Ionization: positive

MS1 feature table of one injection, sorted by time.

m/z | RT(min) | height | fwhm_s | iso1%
154.976 | 14.44 | 1.7e1 | 5 | -
588.557 | 14.44 | 1.1e1 | 6 | -
590.571 | 14.44 | 1.1e1 | 5 | -
700.695 | 14.44 | 8.1e0 | 4 | -
115.964 | 14.45 | 3.2e1 | 4 | -
492.447 | 14.45 | 1.2e1 | 3 | -
633.614 | 14.45 | 1.0e1 | 3 | -
438.391 | 14.46 | 1.0e1 | 5 | -
125.969 | 14.47 | 1.1e1 | 8 | -
182.962 | 14.48 | 5.0e1 | 5 | -
186.983 | 14.48 | 3.7e1 | 18 | -
578.565 | 14.48 | 1.6e1 | 7 | -
380.344 | 14.48 | 1.2e1 | 6 | -
630.590 | 14.48 | 1.0e1 | 4 | -
490.436 | 14.48 | 1.0e1 | 7 | -
147.952 | 14.48 | 9.1e0 | 5 | -
223.991 | 14.49 | 2.8e1 | 6 | -
560.520 | 14.49 | 1.1e1 | 5 | -
124.958 | 14.49 | 7.1e0 | 5 | -
520.491 | 14.49 | 1.7e1 | 9 | -
480.459 | 14.49 | 1.2e1 | 3 | -
574.572 | 14.49 | 7.1e0 | 5 | -
142.994 | 14.50 | 2.5e1 | 13 | -
113.964 | 14.50 | 1.9e1 | 4 | -
165.992 | 14.50 | 1.7e1 | 13 | -
520.482 | 14.50 | 1.3e1 | 5 | -
632.599 | 14.50 | 1.3e1 | 3 | -
535.504 | 14.50 | 9.1e0 | 3 | -
101.508 | 14.51 | 1.6e1 | 8 | -
478.449 | 14.51 | 1.5e1 | 4 | -
552.555 | 14.51 | 1.3e1 | 7 | -
618.601 | 14.51 | 1.2e1 | 5 | -
101.970 | 14.51 | 1.1e1 | 3 | -
102.511 | 14.51 | 8.1e0 | 8 | -
101.013 | 14.52 | 1.8e1 | 6 | -
138.977 | 14.52 | 1.5e1 | 3 | -
582.592 | 14.52 | 1.1e1 | 4 | -
114.017 | 14.52 | 1.1e1 | 14 | -
101.071 | 14.54 | 2.7e1 | 20 | -
506.473 | 14.54 | 1.5e1 | 7 | -
454.431 | 14.54 | 1.3e1 | 8 | -
592.571 | 14.54 | 1.3e1 | 9 | -
442.444 | 14.54 | 7.1e0 | 3 | -
141.983 | 14.54 | 4.8e1 | 3 | -
494.469 | 14.54 | 2.0e1 | 5 | -
524.530 | 14.54 | 1.1e1 | 6 | -
466.443 | 14.55 | 1.9e1 | 4 | -
480.452 | 14.55 | 1.6e1 | 4 | -
495.465 | 14.55 | 9.1e0 | 2 | -
604.583 | 14.56 | 1.3e1 | 3 | -
102.131 | 14.56 | 1.0e1 | 4 | -
508.482 | 14.57 | 1.6e1 | 4 | -
619.600 | 14.57 | 7.1e0 | 4 | -
540.553 | 14.58 | 1.1e1 | 5 | -
552.545 | 14.59 | 1.5e1 | 5 | -
616.596 | 14.59 | 1.1e1 | 3 | -
778.540 | 14.59 | 8.1e0 | 6 | -
608.632 | 14.60 | 1.4e1 | 4 | -
658.540 | 14.60 | 1.1e1 | 4 | -
161.972 | 14.60 | 9.1e0 | 5 | -
634.640 | 14.60 | 1.4e1 | 3 | -
687.112 | 14.60 | 8.1e0 | 4 | -
494.480 | 14.61 | 2.3e1 | 6 | -
566.559 | 14.61 | 2.1e1 | 6 | -
590.575 | 14.61 | 1.7e1 | 4 | -
522.497 | 14.61 | 1.6e1 | 7 | -
401.293 | 14.61 | 8.1e0 | 5 | -
565.553 | 14.61 | 7.1e0 | 7 | -
568.570 | 14.62 | 1.9e1 | 6 | -
616.588 | 14.62 | 1.2e1 | 2 | -
142.989 | 14.63 | 2.6e1 | 3 | -
137.965 | 14.63 | 1.3e1 | 4 | -
639.118 | 14.65 | 2.3e1 | 5 | -
144.985 | 14.65 | 1.9e1 | 5 | -
286.915 | 14.65 | 1.4e1 | 6 | -
648.651 | 14.65 | 1.1e1 | 4 | -
452.417 | 14.65 | 1.5e1 | 4 | -
636.634 | 14.66 | 1.2e1 | 7 | -
715.195 | 14.66 | 9.1e0 | 2 | -
542.197 | 14.66 | 9.1e0 | 5 | -
512.414 | 14.66 | 9.0e0 | 6 | -
638.312 | 14.67 | 3.8e1 | 3 | -
578.180 | 14.67 | 2.0e1 | 5 | -
467.256 | 14.67 | 1.8e1 | 5 | -
518.467 | 14.67 | 1.6e1 | 4 | -
138.981 | 14.67 | 1.4e1 | 7 | -
654.340 | 14.68 | 1.7e1 | 3 | -
552.550 | 14.68 | 1.7e1 | 8 | -
495.458 | 14.68 | 1.4e1 | 6 | -
100.958 | 14.68 | 1.1e1 | 3 | -
578.550 | 14.69 | 2.0e1 | 4 | -
536.524 | 14.69 | 1.8e1 | 5 | -
534.490 | 14.69 | 1.8e1 | 4 | -
117.965 | 14.69 | 1.6e1 | 4 | -
532.482 | 14.69 | 1.3e1 | 4 | -
535.513 | 14.69 | 1.3e1 | 5 | -
113.966 | 14.69 | 1.3e1 | 5 | -
157.000 | 14.69 | 7.1e0 | 7 | -
580.581 | 14.70 | 2.2e1 | 9 | -
549.490 | 14.70 | 8.1e0 | 4 | -
578.561 | 14.71 | 1.8e1 | 5 | -
506.262 | 14.71 | 3.1e1 | 6 | -
685.137 | 14.71 | 1.9e1 | 5 | -
620.616 | 14.71 | 1.8e1 | 4 | -
657.633 | 14.71 | 8.1e0 | 5 | -
245.882 | 14.72 | 3.7e1 | 9 | -
270.601 | 14.72 | 2.7e1 | 12 | -
562.530 | 14.72 | 1.7e1 | 8 | -
601.525 | 14.72 | 9.1e0 | 3 | -
145.957 | 14.73 | 2.9e1 | 10 | -
494.470 | 14.73 | 2.2e1 | 4 | -
594.583 | 14.73 | 1.8e1 | 5 | -
640.143 | 14.73 | 9.1e0 | 5 | -
540.195 | 14.74 | 4.1e1 | 8 | -
290.609 | 14.74 | 2.5e1 | 9 | -
482.485 | 14.74 | 2.0e1 | 7 | -
520.494 | 14.74 | 2.0e1 | 7 | -
778.537 | 14.74 | 1.8e1 | 3 | -
141.988 | 14.75 | 3.9e1 | 5 | -
186.978 | 14.75 | 3.2e1 | 5 | -
576.549 | 14.75 | 1.8e1 | 6 | -
610.630 | 14.75 | 1.7e1 | 3 | -
648.638 | 14.75 | 1.5e1 | 5 | -
536.188 | 14.75 | 1.3e1 | 3 | -
658.630 | 14.75 | 1.1e1 | 5 | -
146.982 | 14.75 | 8.1e0 | 3 | -
685.120 | 14.76 | 1.7e1 | 4 | -
492.455 | 14.76 | 1.6e1 | 4 | -
424.372 | 14.76 | 1.4e1 | 3 | -
574.528 | 14.76 | 1.3e1 | 4 | -
476.426 | 14.76 | 1.2e1 | 8 | -
291.616 | 14.76 | 1.1e1 | 4 | -
537.185 | 14.76 | 2.1e1 | 4 | -
680.685 | 14.76 | 1.1e1 | 3 | -
290.615 | 14.77 | 2.7e1 | 12 | -
114.018 | 14.77 | 1.2e1 | 6 | -
380.342 | 14.77 | 1.1e1 | 4 | -
137.965 | 14.78 | 1.5e1 | 5 | -
626.557 | 14.78 | 8.1e0 | 7 | -
670.629 | 14.78 | 7.1e0 | 7 | -
144.984 | 14.79 | 1.9e1 | 3 | -
158.961 | 14.79 | 1.4e1 | 5 | -
509.500 | 14.79 | 1.4e1 | 4 | -
674.654 | 14.79 | 1.3e1 | 4 | -
494.828 | 14.79 | 1.2e1 | 4 | -
620.609 | 14.80 | 2.6e1 | 4 | 42
590.561 | 14.80 | 2.0e1 | 3 | -
578.573 | 14.80 | 1.6e1 | 6 | -
588.546 | 14.80 | 1.5e1 | 5 | -
456.452 | 14.80 | 1.4e1 | 7 | -
640.116 | 14.80 | 1.0e1 | 4 | -
113.519 | 14.80 | 1.0e1 | 4 | -
643.104 | 14.80 | 8.1e0 | 2 | -
271.093 | 14.81 | 4.0e1 | 15 | -
483.276 | 14.81 | 3.8e1 | 13 | -
494.478 | 14.81 | 2.8e1 | 5 | -
508.483 | 14.81 | 2.5e1 | 11 | -
641.114 | 14.81 | 2.3e1 | 11 | -
138.983 | 14.81 | 1.4e1 | 5 | -
470.483 | 14.81 | 1.3e1 | 6 | -
536.527 | 14.82 | 2.3e1 | 4 | -
1021.468 | 14.82 | 1.9e1 | 4 | -
676.687 | 14.82 | 1.6e1 | 8 | -
662.654 | 14.82 | 1.3e1 | 5 | -
607.597 | 14.82 | 1.2e1 | 4 | -
313.906 | 14.82 | 1.1e1 | 5 | -
125.976 | 14.82 | 1.0e1 | 6 | -
541.193 | 14.82 | 5.5e1 | 19 | -
638.665 | 14.82 | 1.6e1 | 5 | -
538.201 | 14.82 | 1.1e1 | 6 | -
115.967 | 14.83 | 3.5e1 | 10 | -
284.920 | 14.83 | 3.4e1 | 7 | -
576.538 | 14.83 | 2.2e1 | 7 | -
580.580 | 14.83 | 2.0e1 | 6 | -
518.484 | 14.83 | 1.5e1 | 5 | -
511.226 | 14.83 | 1.0e1 | 5 | -
149.022 | 14.83 | 8.5e0 | 4 | -
617.578 | 14.83 | 8.1e0 | 6 | -
574.541 | 14.84 | 2.4e1 | 6 | -
453.781 | 14.84 | 1.9e1 | 4 | -
662.668 | 14.84 | 1.6e1 | 3 | -
536.183 | 14.84 | 1.5e1 | 3 | -
555.567 | 14.84 | 1.4e1 | 5 | -
572.510 | 14.84 | 1.2e1 | 5 | -
685.134 | 14.85 | 2.1e1 | 5 | -
482.481 | 14.85 | 2.1e1 | 3 | -
495.476 | 14.85 | 1.2e1 | 4 | -
672.628 | 14.85 | 1.0e1 | 4 | -
215.894 | 14.85 | 8.1e0 | 4 | -
578.198 | 14.86 | 2.2e1 | 16 | -
537.198 | 14.86 | 2.1e1 | 6 | -
560.532 | 14.86 | 1.9e1 | 9 | -
965.540 | 14.86 | 1.7e1 | 4 | -
665.695 | 14.86 | 7.4e0 | 7 | -
506.474 | 14.87 | 2.5e1 | 9 | -
606.589 | 14.87 | 2.3e1 | 4 | -
480.459 | 14.87 | 1.4e1 | 3 | -
616.584 | 14.87 | 1.2e1 | 4 | -
282.282 | 14.87 | 4.5e1 | 5 | -
145.954 | 14.87 | 3.6e1 | 5 | -
639.130 | 14.87 | 3.2e1 | 10 | -
574.524 | 14.87 | 2.4e1 | 5 | -
526.527 | 14.87 | 1.8e1 | 7 | -
551.544 | 14.87 | 1.2e1 | 4 | -
443.339 | 14.87 | 8.1e0 | 4 | -
241.892 | 14.88 | 2.8e1 | 3 | -
138.980 | 14.88 | 2.5e1 | 4 | -
624.642 | 14.88 | 2.2e1 | 4 | -
570.608 | 14.88 | 1.4e1 | 4 | -
528.336 | 14.88 | 1.3e1 | 4 | -
563.549 | 14.88 | 1.2e1 | 4 | -
188.987 | 14.88 | 9.1e0 | 6 | -
510.502 | 14.89 | 3.9e1 | 3 | -
506.254 | 14.89 | 2.9e1 | 4 | -
507.476 | 14.89 | 1.2e1 | 4 | -
987.529 | 14.89 | 9.1e0 | 3 | -
533.471 | 14.89 | 8.1e0 | 4 | -
183.974 | 14.90 | 9.1e0 | 4 | -
538.534 | 14.91 | 2.2e1 | 4 | -
512.523 | 14.91 | 1.4e1 | 10 | -
494.810 | 14.91 | 1.1e1 | 5 | -
429.312 | 14.91 | 1.0e1 | 6 | -
704.703 | 14.91 | 9.1e0 | 5 | -
741.024 | 14.91 | 7.1e0 | 3 | -
482.470 | 14.92 | 3.0e1 | 2 | -
498.506 | 14.92 | 1.7e1 | 4 | -
640.124 | 14.92 | 1.5e1 | 6 | -
492.467 | 14.92 | 1.4e1 | 5 | -
424.371 | 14.92 | 1.4e1 | 5 | -
676.659 | 14.92 | 1.4e1 | 5 | -
664.671 | 14.92 | 1.3e1 | 6 | -
778.539 | 14.93 | 1.8e1 | 8 | -
632.604 | 14.93 | 1.8e1 | 3 | -
466.431 | 14.93 | 1.5e1 | 3 | -
147.953 | 14.93 | 1.3e1 | 5 | -
185.982 | 14.93 | 1.0e1 | 6 | -
284.917 | 14.93 | 3.6e1 | 6 | -
286.910 | 14.93 | 2.4e1 | 9 | -
779.549 | 14.93 | 1.8e1 | 5 | -
514.544 | 14.93 | 9.1e0 | 4 | -
223.991 | 14.94 | 3.7e1 | 9 | -
520.487 | 14.94 | 3.2e1 | 4 | -
256.915 | 14.94 | 2.6e1 | 10 | -
591.556 | 14.94 | 1.8e1 | 7 | -
158.971 | 14.94 | 1.5e1 | 7 | -
102.130 | 14.94 | 1.4e1 | 6 | -
113.964 | 14.95 | 2.0e1 | 4 | -
635.627 | 14.95 | 1.3e1 | 4 | -
137.968 | 14.95 | 1.0e1 | 4 | -
554.576 | 14.96 | 2.1e1 | 7 | -
638.644 | 14.96 | 1.6e1 | 4 | -
146.982 | 14.96 | 1.6e1 | 5 | -
495.465 | 14.96 | 1.3e1 | 4 | -
586.527 | 14.96 | 1.2e1 | 6 | -
656.595 | 14.96 | 1.1e1 | 4 | -
547.501 | 14.97 | 1.4e1 | 4 | -
597.612 | 14.97 | 1.3e1 | 4 | -
102.507 | 14.97 | 1.2e1 | 6 | -
103.959 | 14.97 | 1.2e1 | 6 | -
582.596 | 14.98 | 2.2e1 | 5 | -
553.563 | 14.98 | 1.8e1 | 3 | -
646.611 | 14.98 | 1.4e1 | 4 | -
542.558 | 14.98 | 1.1e1 | 6 | -
565.550 | 14.98 | 1.1e1 | 7 | -
291.614 | 14.98 | 9.1e0 | 4 | -
506.470 | 14.98 | 2.9e1 | 7 | -
562.530 | 14.98 | 2.7e1 | 4 | -
620.608 | 14.98 | 2.5e1 | 11 | -
551.548 | 14.98 | 2.0e1 | 7 | -
577.546 | 14.98 | 1.5e1 | 3 | -
113.970 | 14.98 | 1.4e1 | 4 | -
470.466 | 14.99 | 2.0e1 | 5 | -
543.198 | 14.99 | 1.9e1 | 10 | -
182.192 | 14.99 | 1.8e1 | 7 | -
672.655 | 14.99 | 1.4e1 | 11 | -
606.601 | 15.00 | 3.1e1 | 7 | -
520.498 | 15.00 | 3.0e1 | 4 | -
642.605 | 15.00 | 1.7e1 | 5 | -
593.604 | 15.00 | 1.6e1 | 4 | -
558.519 | 15.00 | 1.6e1 | 5 | -
584.610 | 15.00 | 1.2e1 | 6 | -
101.073 | 15.01 | 4.3e1 | 20 | -
634.624 | 15.01 | 2.6e1 | 2 | -
466.433 | 15.01 | 2.1e1 | 5 | -
101.967 | 15.01 | 1.8e1 | 13 | -
408.371 | 15.01 | 1.5e1 | 7 | -
493.455 | 15.01 | 8.7e0 | 3 | -
144.983 | 15.03 | 4.1e1 | 3 | -
622.635 | 15.03 | 2.8e1 | 6 | -
650.668 | 15.03 | 2.0e1 | 6 | -
525.507 | 15.03 | 1.4e1 | 4 | -
568.465 | 15.03 | 7.1e0 | 5 | -
622.623 | 15.04 | 2.7e1 | 6 | -
493.465 | 15.04 | 1.1e1 | 3 | -
290.610 | 15.04 | 7.1e0 | 3 | -
165.994 | 15.04 | 4.2e1 | 9 | -
618.595 | 15.04 | 3.0e1 | 10 | -
589.545 | 15.05 | 1.5e1 | 3 | -
102.508 | 15.05 | 1.4e1 | 3 | -
692.686 | 15.05 | 1.1e1 | 4 | -
207.017 | 15.05 | 1.0e1 | 9 | -
470.488 | 15.05 | 1.0e1 | 6 | -
516.468 | 15.05 | 9.2e0 | 3 | -
510.498 | 15.06 | 4.3e1 | 10 | -
648.635 | 15.06 | 3.1e1 | 4 | -
114.017 | 15.06 | 2.9e1 | 7 | -
644.617 | 15.06 | 1.9e1 | 9 | -
113.519 | 15.06 | 1.7e1 | 12 | -
495.477 | 15.06 | 1.5e1 | 5 | -
528.535 | 15.06 | 1.4e1 | 3 | -
137.971 | 15.06 | 1.4e1 | 4 | -
593.574 | 15.06 | 1.4e1 | 3 | -
124.967 | 15.06 | 1.3e1 | 6 | -
102.123 | 15.06 | 1.1e1 | 4 | -
631.589 | 15.06 | 7.1e0 | 3 | -
149.022 | 15.06 | 7.1e0 | 4 | -
564.553 | 15.07 | 3.7e1 | 6 | -
550.529 | 15.07 | 3.5e1 | 7 | -
580.581 | 15.07 | 2.9e1 | 8 | -
568.579 | 15.07 | 2.4e1 | 4 | -
100.961 | 15.07 | 2.3e1 | 8 | -
646.632 | 15.07 | 1.8e1 | 3 | -
245.885 | 15.08 | 5.0e1 | 7 | -
520.486 | 15.08 | 3.6e1 | 6 | -
561.513 | 15.08 | 2.0e1 | 3 | -
607.619 | 15.08 | 1.6e1 | 3 | -
224.990 | 15.08 | 1.2e1 | 3 | -
566.565 | 15.09 | 3.6e1 | 3 | -
506.466 | 15.09 | 2.6e1 | 6 | -
647.630 | 15.09 | 2.2e1 | 4 | -
638.657 | 15.09 | 2.2e1 | 4 | -
244.890 | 15.09 | 2.1e1 | 9 | -
535.508 | 15.09 | 1.8e1 | 3 | -
215.895 | 15.09 | 1.3e1 | 7 | -
188.978 | 15.09 | 1.1e1 | 5 | -
284.915 | 15.09 | 4.8e1 | 9 | -
110.019 | 15.09 | 3.6e1 | 22 | -
660.639 | 15.09 | 2.2e1 | 6 | -
635.648 | 15.09 | 2.0e1 | 6 | -
595.601 | 15.09 | 1.8e1 | 5 | -
185.988 | 15.09 | 1.5e1 | 6 | -
247.880 | 15.09 | 1.0e1 | 6 | -
144.986 | 15.10 | 5.6e1 | 5 | -
142.989 | 15.10 | 4.9e1 | 18 | -
482.475 | 15.10 | 2.9e1 | 4 | -
114.020 | 15.10 | 2.7e1 | 3 | -
634.611 | 15.10 | 2.6e1 | 3 | -
574.537 | 15.10 | 2.5e1 | 3 | -
532.494 | 15.10 | 2.3e1 | 12 | -
778.545 | 15.10 | 2.0e1 | 7 | -
715.200 | 15.10 | 1.5e1 | 4 | -
496.480 | 15.11 | 4.2e1 | 9 | -
117.962 | 15.11 | 3.1e1 | 25 | -
602.572 | 15.11 | 2.4e1 | 10 | -
111.279 | 15.11 | 1.3e1 | 20 | -
513.540 | 15.11 | 9.0e0 | 3 | -
554.559 | 15.12 | 3.4e1 | 6 | -
137.966 | 15.12 | 1.8e1 | 3 | -
674.670 | 15.12 | 1.7e1 | 4 | -
495.477 | 15.12 | 1.3e1 | 3 | -
443.335 | 15.12 | 9.1e0 | 3 | -
552.547 | 15.13 | 3.9e1 | 4 | -
624.639 | 15.13 | 2.8e1 | 7 | -
616.576 | 15.13 | 2.7e1 | 8 | -
632.630 | 15.13 | 2.7e1 | 10 | -
664.684 | 15.13 | 2.2e1 | 4 | -
183.958 | 15.13 | 1.3e1 | 4 | -
667.698 | 15.13 | 1.3e1 | 6 | -
524.513 | 15.14 | 4.1e1 | 10 | -
606.602 | 15.14 | 3.2e1 | 6 | -
146.982 | 15.14 | 2.7e1 | 7 | -
466.434 | 15.14 | 2.2e1 | 4 | -
621.618 | 15.14 | 2.1e1 | 6 | -
539.541 | 15.14 | 2.0e1 | 8 | -
125.971 | 15.14 | 1.4e1 | 4 | -
702.699 | 15.14 | 1.0e1 | 5 | -
244.890 | 15.15 | 2.3e1 | 3 | -
672.635 | 15.15 | 1.6e1 | 5 | -
604.596 | 15.15 | 4.2e1 | 9 | -
138.981 | 15.15 | 4.1e1 | 19 | -
636.640 | 15.15 | 3.8e1 | 14 | -
494.474 | 15.15 | 2.9e1 | 11 | -
567.570 | 15.15 | 2.3e1 | 9 | -
707.492 | 15.15 | 1.1e1 | 4 | -
740.704 | 15.15 | 8.1e0 | 3 | -
186.986 | 15.16 | 5.3e1 | 5 | -
522.505 | 15.16 | 5.2e1 | 27 | -
622.631 | 15.16 | 3.3e1 | 6 | 48
540.552 | 15.16 | 2.7e1 | 14 | -
535.506 | 15.16 | 2.1e1 | 3 | -
547.500 | 15.16 | 2.0e1 | 3 | -
684.655 | 15.16 | 1.5e1 | 4 | -
284.911 | 15.17 | 5.4e1 | 8 | -
536.511 | 15.17 | 3.7e1 | 7 | -
580.573 | 15.17 | 3.5e1 | 6 | -
560.531 | 15.17 | 3.1e1 | 5 | -
101.972 | 15.17 | 1.6e1 | 4 | -
611.643 | 15.17 | 1.5e1 | 6 | -
661.641 | 15.17 | 1.5e1 | 5 | -
716.688 | 15.17 | 8.1e0 | 4 | -
